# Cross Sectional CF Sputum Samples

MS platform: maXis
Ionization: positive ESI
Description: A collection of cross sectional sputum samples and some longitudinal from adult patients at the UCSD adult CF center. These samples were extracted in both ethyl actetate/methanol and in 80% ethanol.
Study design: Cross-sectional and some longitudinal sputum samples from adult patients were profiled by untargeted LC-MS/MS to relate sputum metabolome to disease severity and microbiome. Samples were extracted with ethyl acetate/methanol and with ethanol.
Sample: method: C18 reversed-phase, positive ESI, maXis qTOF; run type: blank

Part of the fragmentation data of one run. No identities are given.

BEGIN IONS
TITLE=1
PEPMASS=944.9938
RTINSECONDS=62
625.114 100
944.981 100
829.015 97
167.019 89
401.979 81
286.252 71
730.854 69
601.850 68
491.001 61
581.325 60
257.130 58
662.700 50
384.297 48
399.026 48
799.940 48
716.890 47
902.570 47
642.096 45
928.500 45
484.844 42
786.938 40
384.371 39
END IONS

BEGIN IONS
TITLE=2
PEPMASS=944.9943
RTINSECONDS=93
841.758 100
398.038 88
420.901 88
616.816 88
567.376 86
574.010 72
937.388 62
929.026 60
765.835 56
587.780 48
END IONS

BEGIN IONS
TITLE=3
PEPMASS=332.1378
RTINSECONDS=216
149.033 100
105.000 49
150.033 31
86.069 14
294.996 13
231.033 13
232.953 11
106.002 11
190.943 11
218.848 11
91.020 10
133.985 10
107.007 10
136.011 10
151.027 10
76.996 9
78.000 7
189.019 7
258.107 7
152.954 7
73.053 6
90.965 5
END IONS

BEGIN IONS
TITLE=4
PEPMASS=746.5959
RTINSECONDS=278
184.051 100
605.547 18
201.068 15
164.911 15
302.116 15
93.033 14
371.966 13
252.791 13
310.354 13
315.136 13
524.717 13
616.278 13
563.113 13
337.089 12
534.746 12
589.222 12
550.481 12
601.270 12
476.103 12
86.067 12
387.280 11
496.837 11
END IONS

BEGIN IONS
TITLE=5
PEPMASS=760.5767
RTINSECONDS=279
184.052 100
575.493 20
185.052 15
469.016 14
175.106 13
392.415 13
586.018 13
633.762 12
359.014 12
520.853 12
580.875 12
551.326 12
184.085 12
408.924 12
215.128 11
337.101 11
436.651 11
134.972 11
180.921 11
270.893 11
129.069 10
484.853 10
END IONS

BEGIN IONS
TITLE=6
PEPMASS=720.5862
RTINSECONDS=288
184.051 100
539.898 16
594.843 14
264.279 14
244.111 14
124.968 13
109.072 13
185.054 13
495.075 13
231.091 12
278.930 12
382.946 12
574.235 12
181.036 12
344.127 12
720.583 12
445.850 12
279.253 11
286.067 11
565.035 11
295.071 10
410.030 10
END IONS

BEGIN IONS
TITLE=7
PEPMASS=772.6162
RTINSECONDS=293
184.050 100
117.130 14
702.897 12
169.071 11
304.103 11
366.013 11
128.965 10
393.278 10
300.147 10
264.913 10
548.855 10
571.461 10
341.282 10
288.101 9
384.177 9
408.181 9
626.129 9
199.970 9
162.028 9
164.898 9
461.837 9
115.056 9
END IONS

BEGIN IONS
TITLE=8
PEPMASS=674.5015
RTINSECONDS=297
184.049 100
410.219 18
117.061 17
378.934 17
84.004 16
640.285 15
252.901 14
332.953 14
376.824 14
599.351 14
136.046 13
344.983 13
189.087 13
326.775 13
350.246 13
129.071 12
116.007 12
365.161 12
536.987 12
473.063 12
277.146 11
510.988 11
END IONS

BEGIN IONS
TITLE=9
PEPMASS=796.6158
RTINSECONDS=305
184.049 100
794.601 19
101.041 14
518.972 14
267.816 14
423.217 14
572.469 14
185.056 14
796.618 14
204.063 13
343.887 13
583.950 13
754.541 13
194.980 12
215.972 12
384.044 12
736.531 12
792.606 12
86.058 11
207.977 11
337.261 11
140.043 11
END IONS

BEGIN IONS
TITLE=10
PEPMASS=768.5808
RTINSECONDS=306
184.050 100
185.056 16
232.959 15
182.096 14
551.069 13
203.086 13
140.039 12
709.513 12
476.303 12
590.550 11
184.025 11
506.352 11
491.375 11
300.164 11
359.014 11
713.259 11
764.516 11
101.035 11
164.977 11
683.308 11
725.496 11
134.977 10
END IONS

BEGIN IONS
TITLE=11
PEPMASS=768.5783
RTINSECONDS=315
184.050 100
146.955 12
709.513 12
563.543 10
749.492 10
165.108 10
266.238 9
110.040 9
669.365 9
184.006 8
508.385 8
586.731 8
631.502 8
605.225 8
238.060 8
668.296 8
495.005 8
560.771 8
145.122 7
297.171 7
194.989 7
626.502 7
END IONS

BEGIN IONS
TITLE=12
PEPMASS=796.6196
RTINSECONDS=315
184.050 100
794.592 20
516.277 15
175.011 13
124.967 12
98.948 12
186.062 12
337.269 12
566.245 12
147.080 11
614.972 11
322.141 10
565.096 10
231.088 10
384.052 10
520.495 10
339.284 10
253.104 10
764.494 10
185.049 9
241.091 9
476.238 9
END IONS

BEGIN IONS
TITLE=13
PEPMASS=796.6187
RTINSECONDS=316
184.050 100
235.973 11
146.954 10
683.531 10
265.252 10
389.686 9
352.993 9
597.401 9
742.444 9
295.139 8
339.261 8
138.029 8
541.303 8
555.642 8
176.050 8
794.633 8
679.406 8
683.573 8
286.999 7
207.986 7
325.185 7
428.135 7
END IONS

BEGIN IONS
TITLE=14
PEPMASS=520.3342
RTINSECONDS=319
184.051 100
186.971 19
124.968 15
135.113 15
508.936 15
112.880 14
134.986 14
233.086 13
185.053 12
415.260 12
173.000 12
459.270 12
490.063 12
463.265 11
413.928 11
461.282 11
124.906 10
168.957 10
369.993 10
243.760 10
325.160 10
338.270 10
END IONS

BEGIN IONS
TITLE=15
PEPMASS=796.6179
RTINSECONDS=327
184.050 100
796.620 36
607.545 27
794.600 24
528.197 14
793.491 12
189.996 11
184.087 11
200.122 11
499.739 11
203.080 11
387.128 11
792.582 11
185.052 10
198.057 10
238.158 10
101.033 10
124.968 10
740.544 10
137.103 10
183.993 10
262.214 9
END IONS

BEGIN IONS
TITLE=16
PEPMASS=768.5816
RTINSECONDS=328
184.050 100
185.053 12
146.956 12
709.507 10
768.578 9
134.974 7
707.509 6
120.933 6
141.135 5
368.908 5
187.121 5
228.901 5
395.136 5
534.272 5
629.520 5
722.504 5
628.518 4
723.537 4
754.534 4
146.977 4
151.120 4
265.259 4
END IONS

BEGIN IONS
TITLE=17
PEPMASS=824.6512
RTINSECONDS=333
184.050 100
766.551 14
768.566 14
154.985 13
822.635 13
291.021 13
251.093 13
502.285 12
659.231 11
86.054 11
461.171 11
510.383 11
274.077 11
563.535 11
375.198 11
88.969 10
231.057 10
589.276 10
169.071 10
747.523 10
120.047 9
537.402 9
END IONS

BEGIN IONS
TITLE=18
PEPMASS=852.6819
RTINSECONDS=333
184.051 100
852.671 17
807.981 14
575.499 13
754.533 13
86.058 13
794.502 13
605.665 12
535.170 12
782.561 11
507.502 11
413.225 11
675.014 10
789.557 10
187.132 10
140.036 10
576.507 10
297.981 10
578.522 10
769.543 10
431.222 9
484.215 9
END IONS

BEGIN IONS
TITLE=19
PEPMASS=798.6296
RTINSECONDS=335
184.049 100
146.954 15
795.596 14
204.062 11
796.620 9
87.109 7
798.624 7
86.060 7
777.676 6
168.038 6
345.183 6
249.096 6
366.135 6
175.111 6
185.055 6
341.190 6
421.057 6
612.539 6
743.582 6
654.539 5
736.516 5
461.273 5
END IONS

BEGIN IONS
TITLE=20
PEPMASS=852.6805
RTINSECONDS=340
184.049 100
575.490 17
808.003 16
809.007 14
185.047 14
235.091 13
479.323 13
743.967 13
542.099 13
589.543 13
640.139 13
755.543 12
184.077 12
608.997 12
603.070 11
766.568 11
848.646 11
346.136 11
459.750 11
848.463 11
577.484 11
576.498 11
END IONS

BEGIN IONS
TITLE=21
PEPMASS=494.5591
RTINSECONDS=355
494.561 100
168.023 10
167.076 10
350.206 9
365.857 9
184.056 8
124.973 8
216.843 8
117.023 8
233.138 8
242.263 8
97.063 7
292.202 7
179.139 7
83.013 7
352.404 7
376.786 7
405.182 7
132.075 7
289.220 7
389.443 6
132.956 6
END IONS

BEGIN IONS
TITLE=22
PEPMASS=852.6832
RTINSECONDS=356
184.050 100
852.671 12
808.004 10
575.496 9
186.065 9
506.481 6
204.073 6
757.565 5
159.066 5
168.908 5
125.008 5
735.506 5
185.054 4
124.967 4
312.266 4
125.113 4
286.979 4
849.587 4
511.231 4
794.616 4
355.047 4
385.124 4
END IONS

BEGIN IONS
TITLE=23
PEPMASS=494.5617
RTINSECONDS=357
494.557 100
303.016 16
132.970 15
270.298 15
242.271 14
481.737 14
348.248 13
140.043 12
117.059 12
183.040 11
467.863 11
349.313 11
251.235 10
313.184 10
492.328 10
316.942 9
320.306 9
184.050 9
228.270 9
161.066 9
337.400 9
272.279 8
END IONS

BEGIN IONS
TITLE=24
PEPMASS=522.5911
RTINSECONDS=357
522.594 100
184.056 13
245.205 12
270.305 11
415.313 10
272.050 10
111.081 9
339.280 9
197.102 9
341.286 9
281.072 9
354.370 9
479.075 8
479.349 8
227.174 8
264.253 8
353.080 8
462.363 8
481.070 8
146.986 7
263.717 7
288.993 7
END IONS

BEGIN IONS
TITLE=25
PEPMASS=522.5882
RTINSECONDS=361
522.590 100
341.290 27
184.053 24
419.252 13
95.048 12
510.777 12
94.976 11
86.058 11
264.253 11
455.209 10
472.393 10
299.841 9
340.985 9
194.184 9
270.302 9
150.937 9
351.367 9
423.279 9
110.040 8
141.946 8
350.377 8
105.920 8
END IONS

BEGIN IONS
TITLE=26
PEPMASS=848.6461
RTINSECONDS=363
184.050 100
575.499 13
185.048 10
782.585 9
789.577 9
848.654 8
792.591 7
223.074 7
140.015 7
366.161 7
807.994 6
123.092 6
506.479 6
146.954 6
250.271 6
365.127 6
578.855 6
743.577 6
254.028 6
316.104 6
668.491 6
600.037 6
END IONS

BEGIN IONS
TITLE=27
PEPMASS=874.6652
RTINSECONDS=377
184.049 100
599.506 20
146.952 19
814.566 15
337.097 14
874.676 12
47.914 10
601.514 10
814.665 10
733.568 10
120.049 10
213.086 9
603.518 9
806.568 9
808.690 9
272.105 9
816.577 9
98.945 9
185.052 9
710.480 9
186.054 9
728.448 9
END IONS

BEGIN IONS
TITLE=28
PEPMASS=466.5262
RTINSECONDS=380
466.526 100
154.985 13
169.058 9
254.139 9
464.935 8
407.021 7
427.013 7
98.947 7
227.091 7
242.278 7
184.052 7
363.162 7
392.675 7
464.378 7
244.250 6
270.305 6
280.133 6
295.303 6
294.297 6
464.506 6
422.453 5
426.216 5
END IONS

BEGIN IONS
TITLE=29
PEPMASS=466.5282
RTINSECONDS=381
466.529 100
464.518 18
113.975 15
253.123 12
288.892 11
286.289 11
153.966 10
366.671 10
296.308 10
385.362 10
146.953 9
188.104 9
244.272 8
230.130 8
399.198 8
316.981 8
369.287 7
175.046 6
312.315 6
271.031 5
270.838 5
294.300 4
END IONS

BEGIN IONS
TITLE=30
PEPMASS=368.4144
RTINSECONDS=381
368.415 100
324.316 18
105.036 11
109.068 11
97.034 9
341.205 9
201.144 9
175.120 9
142.079 8
237.224 8
184.052 8
124.975 8
99.044 8
133.069 7
324.357 7
264.253 7
325.314 6
325.382 6
321.121 6
215.160 6
226.137 6
290.116 6
END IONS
